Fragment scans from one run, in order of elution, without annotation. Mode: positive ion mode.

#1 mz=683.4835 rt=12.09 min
x <- c(409.2745, 438.2924, 525.8546, 615.4962, 616.4993, 617.5016)
RelativeIntensity <- c(6, 5, 4, 100, 50, 6)

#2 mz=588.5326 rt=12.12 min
x <- c(135.0000, 588.5377)
RelativeIntensity <- c(9, 100)

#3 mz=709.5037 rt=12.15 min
x <- c(203.0525, 551.3310, 608.3899, 641.5124, 642.5145, 643.5289, 675.1229, 705.7067, 705.7962, 706.1387, 706.4745, 706.8036, 707.1431, 707.4791)
RelativeIntensity <- c(3, 3, 3, 100, 45, 10, 4, 3, 38, 44, 36, 15, 5, 3)

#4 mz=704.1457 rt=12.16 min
x <- c(394.2416, 452.7943, 475.2932, 481.3105, 510.3335, 510.8366, 533.3297, 591.3702, 641.5090, 642.5187, 690.1298, 690.4636, 690.7996)
RelativeIntensity <- c(23, 16, 20, 14, 17, 20, 21, 17, 100, 14, 29, 33, 15)

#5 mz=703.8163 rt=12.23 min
x <- c(87.0427, 452.2905, 467.3092, 481.8062, 539.3517)
RelativeIntensity <- c(90, 100, 74, 92, 85)

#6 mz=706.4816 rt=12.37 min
x <- c(135.0022, 365.1360, 380.2478, 706.4838)
RelativeIntensity <- c(7, 8, 5, 100)

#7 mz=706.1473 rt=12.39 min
x <- c(135.0014, 706.1462)
RelativeIntensity <- c(8, 100)

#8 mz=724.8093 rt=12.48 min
x <- c(417.2418, 452.2868, 475.2859, 510.3236, 568.3616, 685.4344, 709.4915, 724.8154)
RelativeIntensity <- c(5, 6, 5, 7, 4, 11, 6, 100)

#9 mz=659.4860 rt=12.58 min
x <- c(90.9724, 207.0317, 591.4966, 592.4197, 592.4987, 593.5063)
RelativeIntensity <- c(5, 4, 100, 5, 28, 10)

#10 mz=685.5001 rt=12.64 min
x <- c(90.9762, 135.0046, 617.4170, 617.5120, 618.5168, 619.5224, 683.4451)
RelativeIntensity <- c(7, 5, 4, 100, 55, 8, 3)

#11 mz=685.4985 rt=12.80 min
x <- c(90.9820, 617.5134, 618.5148, 619.5188, 620.5230, 683.4322)
RelativeIntensity <- c(5, 100, 42, 11, 2, 3)

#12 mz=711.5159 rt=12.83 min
x <- c(90.9753, 337.1115, 643.5312, 644.5333, 645.5406)
RelativeIntensity <- c(5, 3, 100, 52, 14)

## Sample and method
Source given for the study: food metagenome
Acquired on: maXis
Preparation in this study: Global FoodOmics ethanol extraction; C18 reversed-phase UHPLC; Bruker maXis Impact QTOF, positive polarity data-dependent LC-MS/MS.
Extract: ethanol
Material: boneless chicken thigh
Food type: Chicken_thigh_raw
Setting: food
Method: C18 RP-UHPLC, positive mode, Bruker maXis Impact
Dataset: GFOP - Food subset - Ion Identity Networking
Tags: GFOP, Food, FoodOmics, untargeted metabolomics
